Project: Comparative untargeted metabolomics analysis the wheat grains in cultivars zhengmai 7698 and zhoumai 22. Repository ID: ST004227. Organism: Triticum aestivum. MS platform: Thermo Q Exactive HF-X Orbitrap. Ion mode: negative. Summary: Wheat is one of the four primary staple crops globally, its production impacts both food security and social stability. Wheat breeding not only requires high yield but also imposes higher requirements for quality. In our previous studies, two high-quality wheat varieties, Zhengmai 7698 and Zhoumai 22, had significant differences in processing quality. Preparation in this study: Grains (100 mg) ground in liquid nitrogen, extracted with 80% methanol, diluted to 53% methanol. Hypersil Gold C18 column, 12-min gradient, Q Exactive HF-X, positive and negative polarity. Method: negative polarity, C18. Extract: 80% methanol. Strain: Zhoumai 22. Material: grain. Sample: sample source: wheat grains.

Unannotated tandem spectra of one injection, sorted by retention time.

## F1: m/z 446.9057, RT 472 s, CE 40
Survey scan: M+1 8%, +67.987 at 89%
idx | MZ | relative abundance
1 | 379.187 | 17
2 | 310.930 | 7
3 | 242.943 | 44
4 | 215.904 | 8
5 | 215.878 | 5
6 | 174.955 | 100
7 | 146.960 | 49
8 | 112.984 | 6

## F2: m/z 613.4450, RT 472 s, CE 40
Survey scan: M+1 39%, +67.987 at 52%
idx | MZ | relative abundance
1 | 613.445 | 67
2 | 361.207 | 5
3 | 317.210 | 59
4 | 301.003 | 18
5 | 295.228 | 100
6 | 277.217 | 23
7 | 195.141 | 16
8 | 171.104 | 10
9 | 73.091 | 4

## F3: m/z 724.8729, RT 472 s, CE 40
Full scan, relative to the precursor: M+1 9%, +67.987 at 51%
idx | MZ | relative abundance
1 | 709.801 | 26
2 | 300.991 | 100
3 | 75.980 | 16
4 | 73.099 | 11

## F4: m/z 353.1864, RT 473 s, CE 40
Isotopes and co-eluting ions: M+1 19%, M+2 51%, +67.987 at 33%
idx | MZ | relative abundance
1 | 353.188 | 100
2 | 335.267 | 2
3 | 312.995 | 4
4 | 300.974 | 3
5 | 295.228 | 22
6 | 285.211 | 5
7 | 284.935 | 2
8 | 277.222 | 6
9 | 266.988 | 4
10 | 264.991 | 3
11 | 221.771 | 2
12 | 221.750 | 4
13 | 216.946 | 5
14 | 215.272 | 2
15 | 195.141 | 5
16 | 148.957 | 13
17 | 120.962 | 5
18 | 96.960 | 6

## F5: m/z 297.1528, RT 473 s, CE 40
idx | MZ | relative abundance
1 | 297.153 | 100
2 | 279.224 | 19
3 | 277.220 | 2
4 | 276.995 | 2
5 | 256.989 | 3
6 | 228.992 | 2
7 | 197.145 | 5
8 | 196.142 | 4
9 | 195.141 | 2
10 | 183.012 | 38
11 | 173.108 | 3
12 | 172.105 | 3
13 | 160.978 | 2

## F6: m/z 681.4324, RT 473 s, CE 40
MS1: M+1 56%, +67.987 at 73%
idx | MZ | relative abundance
1 | 623.221 | 14
2 | 371.345 | 16
3 | 363.221 | 51
4 | 337.238 | 12
5 | 300.990 | 100
6 | 295.233 | 37
7 | 277.220 | 17
8 | 116.925 | 13

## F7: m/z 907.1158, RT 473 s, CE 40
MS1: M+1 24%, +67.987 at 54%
idx | MZ | relative abundance
1 | 711.119 | 34
2 | 710.999 | 26
3 | 480.931 | 26
4 | 301.012 | 100
5 | 300.968 | 68
6 | 90.079 | 25

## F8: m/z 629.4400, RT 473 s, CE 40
idx | MZ | relative abundance
1 | 447.177 | 33
2 | 379.186 | 87
3 | 333.343 | 32
4 | 315.198 | 61
5 | 306.904 | 34
6 | 301.013 | 100
7 | 300.969 | 91
8 | 295.230 | 44
9 | 247.294 | 30
10 | 207.232 | 36
11 | 174.957 | 71
12 | 146.962 | 40
13 | 85.042 | 27
14 | 55.989 | 30
15 | 50.985 | 31

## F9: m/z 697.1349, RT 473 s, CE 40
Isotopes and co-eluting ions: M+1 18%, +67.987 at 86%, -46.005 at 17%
idx | MZ | relative abundance
1 | 501.001 | 42
2 | 300.992 | 100
3 | 264.054 | 36
4 | 155.897 | 43

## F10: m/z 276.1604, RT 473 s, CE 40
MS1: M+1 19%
idx | MZ | relative abundance
1 | 276.161 | 100
2 | 233.154 | 14
3 | 229.161 | 3
4 | 221.766 | 2
5 | 221.747 | 3
6 | 220.148 | 2
7 | 164.175 | 1
8 | 98.933 | 2
9 | 50.010 | 2

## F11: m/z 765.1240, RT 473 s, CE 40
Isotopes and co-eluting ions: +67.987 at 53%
idx | MZ | relative abundance
1 | 301.012 | 75
2 | 300.972 | 100
3 | 209.860 | 35
4 | 133.990 | 38
5 | 120.943 | 39

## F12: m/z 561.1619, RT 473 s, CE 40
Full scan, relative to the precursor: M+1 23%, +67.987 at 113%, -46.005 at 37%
idx | MZ | relative abundance
1 | 447.173 | 29
2 | 379.180 | 100
3 | 340.088 | 18
4 | 314.391 | 8
5 | 300.980 | 43
6 | 242.948 | 12
7 | 174.955 | 73
8 | 146.961 | 43

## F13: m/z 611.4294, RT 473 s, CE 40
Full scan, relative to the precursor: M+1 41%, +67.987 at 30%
idx | MZ | relative abundance
1 | 611.438 | 77
2 | 575.273 | 23
3 | 317.213 | 28
4 | 315.198 | 78
5 | 301.006 | 43
6 | 295.232 | 70
7 | 293.213 | 100
8 | 293.184 | 29
9 | 281.919 | 21
10 | 277.221 | 25
11 | 119.144 | 21
12 | 118.094 | 23

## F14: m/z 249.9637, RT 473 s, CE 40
idx | MZ | relative abundance
1 | 234.117 | 19
2 | 113.988 | 100
3 | 112.985 | 98

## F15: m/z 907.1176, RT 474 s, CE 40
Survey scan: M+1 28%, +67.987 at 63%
idx | MZ | relative abundance
1 | 802.521 | 20
2 | 710.399 | 29
3 | 519.966 | 26
4 | 409.440 | 20
5 | 301.004 | 100
6 | 300.953 | 37
7 | 216.274 | 34

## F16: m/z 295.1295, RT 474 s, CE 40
idx | MZ | relative abundance
1 | 277.217 | 100
2 | 277.184 | 5
3 | 195.138 | 41
4 | 183.103 | 7
5 | 171.102 | 47

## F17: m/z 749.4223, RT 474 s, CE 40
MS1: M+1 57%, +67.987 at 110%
idx | MZ | relative abundance
1 | 710.220 | 27
2 | 555.566 | 19
3 | 442.182 | 16
4 | 363.219 | 35
5 | 360.930 | 16
6 | 301.007 | 100
7 | 300.963 | 41
8 | 72.087 | 15

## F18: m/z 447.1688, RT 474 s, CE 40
idx | MZ | relative abundance
1 | 379.178 | 22
2 | 310.932 | 6
3 | 265.152 | 4
4 | 242.943 | 48
5 | 214.269 | 6
6 | 174.955 | 100
7 | 146.960 | 45
8 | 118.966 | 5
9 | 112.985 | 6

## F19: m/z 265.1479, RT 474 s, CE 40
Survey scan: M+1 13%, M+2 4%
idx | MZ | relative abundance
1 | 265.148 | 100
2 | 96.959 | 83

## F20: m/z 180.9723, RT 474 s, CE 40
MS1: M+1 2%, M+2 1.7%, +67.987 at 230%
idx | MZ | relative abundance
1 | 112.985 | 100

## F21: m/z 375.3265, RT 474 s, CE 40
idx | MZ | relative abundance
1 | 375.327 | 100
2 | 355.000 | 3
3 | 334.999 | 3
4 | 333.316 | 10
5 | 314.990 | 3
6 | 308.745 | 2
7 | 300.974 | 3
8 | 265.151 | 2
9 | 238.935 | 4
10 | 216.252 | 2
11 | 215.082 | 2
12 | 215.055 | 6
13 | 215.017 | 8
14 | 170.945 | 3
15 | 122.037 | 3
16 | 112.986 | 5
17 | 102.956 | 25
18 | 81.034 | 2

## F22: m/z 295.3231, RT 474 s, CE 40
idx | MZ | relative abundance
1 | 277.217 | 100
2 | 277.184 | 7
3 | 216.209 | 11
4 | 195.138 | 37
5 | 183.104 | 6
6 | 171.102 | 50
7 | 113.098 | 5

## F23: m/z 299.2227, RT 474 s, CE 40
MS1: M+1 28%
idx | MZ | relative abundance
1 | 299.226 | 100
2 | 282.999 | 8
3 | 281.212 | 62
4 | 281.180 | 3
5 | 278.991 | 13
6 | 259.003 | 5
7 | 238.995 | 5
8 | 237.223 | 12
9 | 232.987 | 3
10 | 231.177 | 9
11 | 218.991 | 3
12 | 214.758 | 36
13 | 204.991 | 4
14 | 202.995 | 4
15 | 190.993 | 3
16 | 185.007 | 15
17 | 184.016 | 4
18 | 79.957 | 3

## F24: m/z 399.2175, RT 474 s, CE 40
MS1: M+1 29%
idx | MZ | relative abundance
1 | 399.218 | 100
2 | 378.997 | 3
3 | 355.232 | 5
4 | 353.169 | 6
5 | 338.992 | 4
6 | 305.355 | 2
7 | 301.217 | 33
8 | 300.991 | 9
9 | 299.206 | 10
10 | 265.148 | 44
11 | 216.266 | 3
12 | 214.780 | 5
13 | 195.854 | 2
14 | 110.975 | 28
15 | 99.930 | 2
16 | 99.007 | 14
17 | 98.000 | 14
18 | 96.959 | 23

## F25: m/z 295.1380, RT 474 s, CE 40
idx | MZ | relative abundance
1 | 277.217 | 100
2 | 277.184 | 4
3 | 195.139 | 34
4 | 183.104 | 5
5 | 171.102 | 49

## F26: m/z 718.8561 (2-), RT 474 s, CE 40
idx | MZ | relative abundance
1 | 792.180 | 11
2 | 747.996 | 12
3 | 710.081 | 13
4 | 709.959 | 20
5 | 502.566 | 13
6 | 333.135 | 26
7 | 316.251 | 12
8 | 315.636 | 12
9 | 300.987 | 91
10 | 265.148 | 100
11 | 255.230 | 12
12 | 174.954 | 13
13 | 129.932 | 11
14 | 109.326 | 12

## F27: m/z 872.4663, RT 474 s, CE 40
idx | MZ | relative abundance
1 | 809.994 | 43
2 | 770.406 | 44
3 | 753.513 | 46
4 | 709.974 | 55
5 | 330.344 | 49
6 | 301.017 | 100
7 | 300.961 | 98
8 | 300.261 | 37
9 | 221.782 | 39
10 | 221.754 | 95

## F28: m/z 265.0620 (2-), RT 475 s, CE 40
idx | MZ | relative abundance
1 | 96.959 | 100

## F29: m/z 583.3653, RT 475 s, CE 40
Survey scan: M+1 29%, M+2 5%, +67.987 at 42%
idx | MZ | relative abundance
1 | 583.366 | 6
2 | 310.931 | 5
3 | 265.148 | 100
4 | 265.118 | 4
5 | 242.944 | 10
6 | 174.955 | 19
7 | 146.960 | 8
8 | 96.959 | 42

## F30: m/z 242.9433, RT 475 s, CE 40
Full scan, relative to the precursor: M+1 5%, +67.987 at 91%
idx | MZ | relative abundance
1 | 174.955 | 100
2 | 146.960 | 68
3 | 118.965 | 15

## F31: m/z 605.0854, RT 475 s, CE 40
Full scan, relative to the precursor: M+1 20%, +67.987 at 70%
idx | MZ | relative abundance
1 | 548.927 | 11
2 | 506.165 | 11
3 | 333.140 | 33
4 | 300.974 | 27
5 | 265.148 | 100
6 | 261.874 | 10
7 | 150.029 | 10
8 | 112.985 | 13
9 | 96.960 | 33
10 | 93.130 | 8

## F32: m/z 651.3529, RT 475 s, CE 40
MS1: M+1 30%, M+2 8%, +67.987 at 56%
idx | MZ | relative abundance
1 | 333.139 | 11
2 | 305.029 | 7
3 | 303.848 | 8
4 | 301.009 | 11
5 | 300.977 | 13
6 | 265.148 | 100
7 | 232.860 | 8
8 | 214.997 | 93
9 | 157.981 | 8
10 | 96.960 | 31
11 | 61.065 | 7

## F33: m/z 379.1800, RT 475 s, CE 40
idx | MZ | relative abundance
1 | 379.180 | 58
2 | 349.171 | 5
3 | 293.212 | 4
4 | 265.148 | 13
5 | 242.943 | 24
6 | 174.955 | 100
7 | 146.960 | 47
8 | 118.965 | 7
9 | 96.959 | 9

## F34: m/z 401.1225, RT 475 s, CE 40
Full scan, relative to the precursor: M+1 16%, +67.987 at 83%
idx | MZ | relative abundance
1 | 333.135 | 18
2 | 265.148 | 100
3 | 265.118 | 4
4 | 214.104 | 5
5 | 96.959 | 38

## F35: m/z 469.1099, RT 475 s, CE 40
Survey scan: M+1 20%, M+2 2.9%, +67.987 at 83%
idx | MZ | relative abundance
1 | 333.136 | 25
2 | 265.148 | 100
3 | 265.118 | 4
4 | 96.959 | 32

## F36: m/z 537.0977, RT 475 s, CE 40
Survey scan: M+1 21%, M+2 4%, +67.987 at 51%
idx | MZ | relative abundance
1 | 333.135 | 44
2 | 265.148 | 100
3 | 112.985 | 5
4 | 96.959 | 33

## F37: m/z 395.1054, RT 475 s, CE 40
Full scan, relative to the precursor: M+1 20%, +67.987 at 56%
idx | MZ | relative abundance
1 | 395.106 | 57
2 | 265.148 | 100
3 | 96.959 | 76

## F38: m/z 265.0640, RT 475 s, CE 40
idx | MZ | relative abundance
1 | 96.959 | 100

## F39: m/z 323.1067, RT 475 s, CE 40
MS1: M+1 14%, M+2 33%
idx | MZ | relative abundance
1 | 323.106 | 18
2 | 265.148 | 100
3 | 265.118 | 4
4 | 96.959 | 50

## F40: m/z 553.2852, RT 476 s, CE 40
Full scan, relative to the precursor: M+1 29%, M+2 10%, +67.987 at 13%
idx | MZ | relative abundance
1 | 553.285 | 38
2 | 265.148 | 100
3 | 96.959 | 60

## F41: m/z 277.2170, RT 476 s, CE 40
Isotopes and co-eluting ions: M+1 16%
idx | MZ | relative abundance
1 | 277.217 | 100
2 | 259.209 | 1
3 | 256.986 | 1
4 | 237.000 | 1
5 | 234.159 | 1
6 | 233.230 | 1
7 | 233.194 | 1
8 | 228.992 | 1
9 | 216.991 | 1
10 | 216.963 | 1
11 | 216.942 | 1
12 | 205.199 | 1
13 | 192.992 | 1
14 | 59.013 | 2

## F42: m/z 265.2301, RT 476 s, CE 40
idx | MZ | relative abundance
1 | 96.959 | 100

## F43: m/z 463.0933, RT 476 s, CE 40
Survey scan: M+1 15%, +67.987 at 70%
idx | MZ | relative abundance
1 | 395.106 | 100
2 | 300.976 | 8
3 | 265.148 | 97
4 | 174.956 | 18
5 | 146.960 | 19
6 | 118.966 | 5
7 | 96.959 | 59

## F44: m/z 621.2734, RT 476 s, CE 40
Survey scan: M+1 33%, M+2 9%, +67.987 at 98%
idx | MZ | relative abundance
1 | 553.295 | 42
2 | 457.749 | 13
3 | 363.091 | 14
4 | 300.997 | 81
5 | 265.148 | 100
6 | 242.147 | 12
7 | 199.786 | 13
8 | 165.067 | 14
9 | 96.959 | 62
10 | 57.088 | 12

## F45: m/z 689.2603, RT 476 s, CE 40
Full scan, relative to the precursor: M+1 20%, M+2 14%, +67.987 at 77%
idx | MZ | relative abundance
1 | 610.077 | 12
2 | 553.286 | 57
3 | 300.984 | 100
4 | 265.148 | 84
5 | 96.960 | 49
6 | 69.882 | 11

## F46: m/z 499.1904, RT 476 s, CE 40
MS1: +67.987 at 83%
idx | MZ | relative abundance
1 | 467.213 | 18
2 | 399.223 | 14
3 | 363.215 | 83
4 | 317.214 | 10
5 | 301.223 | 6
6 | 301.006 | 36
7 | 295.228 | 50
8 | 277.221 | 12
9 | 265.151 | 7
10 | 240.832 | 5
11 | 226.967 | 8
12 | 195.140 | 7
13 | 180.974 | 10
14 | 171.104 | 8
15 | 158.980 | 13
16 | 130.984 | 9
17 | 112.984 | 100
18 | 78.079 | 5

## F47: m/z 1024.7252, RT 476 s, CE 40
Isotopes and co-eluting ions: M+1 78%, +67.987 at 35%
idx | MZ | relative abundance
1 | 736.502 | 10
2 | 710.936 | 8
3 | 613.572 | 5
4 | 471.821 | 5
5 | 400.812 | 6
6 | 387.249 | 6
7 | 301.025 | 7
8 | 300.976 | 32
9 | 300.927 | 6
10 | 265.148 | 100
11 | 216.967 | 12
12 | 216.947 | 16
13 | 216.927 | 10
14 | 216.898 | 5
15 | 159.968 | 5
16 | 96.959 | 58
17 | 78.958 | 4

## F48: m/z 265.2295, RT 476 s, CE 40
idx | MZ | relative abundance
1 | 96.959 | 100

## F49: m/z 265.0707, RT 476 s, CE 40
idx | MZ | relative abundance
1 | 96.959 | 100

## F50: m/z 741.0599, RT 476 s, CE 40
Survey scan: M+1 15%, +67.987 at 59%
idx | MZ | relative abundance
1 | 709.583 | 48
2 | 706.982 | 24
3 | 646.538 | 22
4 | 383.474 | 29
5 | 333.140 | 52
6 | 301.012 | 100
7 | 300.968 | 67
8 | 281.252 | 26
9 | 279.235 | 50
10 | 265.152 | 71
11 | 194.915 | 23
12 | 184.898 | 22
13 | 152.997 | 48
14 | 103.023 | 23
15 | 78.959 | 38

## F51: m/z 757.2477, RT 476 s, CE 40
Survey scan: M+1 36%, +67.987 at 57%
idx | MZ | relative abundance
1 | 614.906 | 23
2 | 553.291 | 42
3 | 514.475 | 21
4 | 301.000 | 98
5 | 265.147 | 100
6 | 173.807 | 22
7 | 96.960 | 39

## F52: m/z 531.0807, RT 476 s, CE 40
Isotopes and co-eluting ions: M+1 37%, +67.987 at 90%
idx | MZ | relative abundance
1 | 463.099 | 9
2 | 395.106 | 100
3 | 395.051 | 4
4 | 300.994 | 20
5 | 265.148 | 96
6 | 242.947 | 6
7 | 174.955 | 47
8 | 146.960 | 23
9 | 146.939 | 5
10 | 96.959 | 56
11 | 96.952 | 7

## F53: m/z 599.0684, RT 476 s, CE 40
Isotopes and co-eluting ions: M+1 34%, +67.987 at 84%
idx | MZ | relative abundance
1 | 460.505 | 8
2 | 406.298 | 8
3 | 395.109 | 18
4 | 300.995 | 36
5 | 265.148 | 50
6 | 214.062 | 100
7 | 212.070 | 8
8 | 174.959 | 19
9 | 146.962 | 9
10 | 96.960 | 27
11 | 79.065 | 6

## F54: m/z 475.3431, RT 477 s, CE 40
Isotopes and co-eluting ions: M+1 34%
idx | MZ | relative abundance
1 | 475.344 | 100
2 | 455.002 | 6
3 | 415.000 | 4
4 | 413.341 | 17
5 | 395.334 | 5
6 | 359.339 | 5
7 | 357.319 | 9
8 | 339.214 | 22
9 | 317.289 | 6
10 | 300.993 | 30
11 | 291.706 | 4
12 | 271.228 | 21
13 | 265.152 | 7
14 | 253.214 | 3
15 | 112.985 | 22
16 | 96.960 | 3
17 | 76.997 | 3

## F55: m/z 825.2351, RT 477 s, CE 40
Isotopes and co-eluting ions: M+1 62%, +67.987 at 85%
idx | MZ | relative abundance
1 | 505.484 | 26
2 | 450.084 | 24
3 | 343.845 | 26
4 | 301.033 | 27
5 | 301.025 | 27
6 | 300.977 | 100
7 | 300.909 | 27
8 | 265.150 | 42
9 | 221.764 | 42
10 | 221.744 | 52
11 | 127.100 | 27
12 | 101.027 | 23
13 | 83.099 | 25

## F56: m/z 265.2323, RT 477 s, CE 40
idx | MZ | relative abundance
1 | 96.959 | 100

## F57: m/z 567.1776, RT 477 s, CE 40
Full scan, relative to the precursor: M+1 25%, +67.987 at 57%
idx | MZ | relative abundance
1 | 431.205 | 9
2 | 423.241 | 6
3 | 363.214 | 49
4 | 301.012 | 29
5 | 300.969 | 28
6 | 295.232 | 20
7 | 294.959 | 10
8 | 226.968 | 12
9 | 180.974 | 15
10 | 158.980 | 24
11 | 135.858 | 6
12 | 130.984 | 7
13 | 121.164 | 7
14 | 112.985 | 100
15 | 50.929 | 6

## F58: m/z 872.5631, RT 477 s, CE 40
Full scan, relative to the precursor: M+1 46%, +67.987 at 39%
idx | MZ | relative abundance
1 | 710.497 | 36
2 | 520.402 | 14
3 | 300.981 | 100
4 | 226.104 | 15
5 | 156.899 | 13
6 | 112.985 | 22
7 | 111.131 | 14

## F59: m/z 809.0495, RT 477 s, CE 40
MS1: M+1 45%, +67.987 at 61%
idx | MZ | relative abundance
1 | 711.397 | 19
2 | 711.272 | 23
3 | 300.993 | 100
4 | 265.152 | 13
5 | 143.054 | 10
6 | 78.913 | 9
7 | 72.942 | 10

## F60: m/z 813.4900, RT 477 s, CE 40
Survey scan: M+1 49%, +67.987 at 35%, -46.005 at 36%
idx | MZ | relative abundance
1 | 745.510 | 15
2 | 709.855 | 20
3 | 553.788 | 12
4 | 363.135 | 11
5 | 361.063 | 12
6 | 346.024 | 11
7 | 300.985 | 100
8 | 279.235 | 19
9 | 255.237 | 17
10 | 158.896 | 12
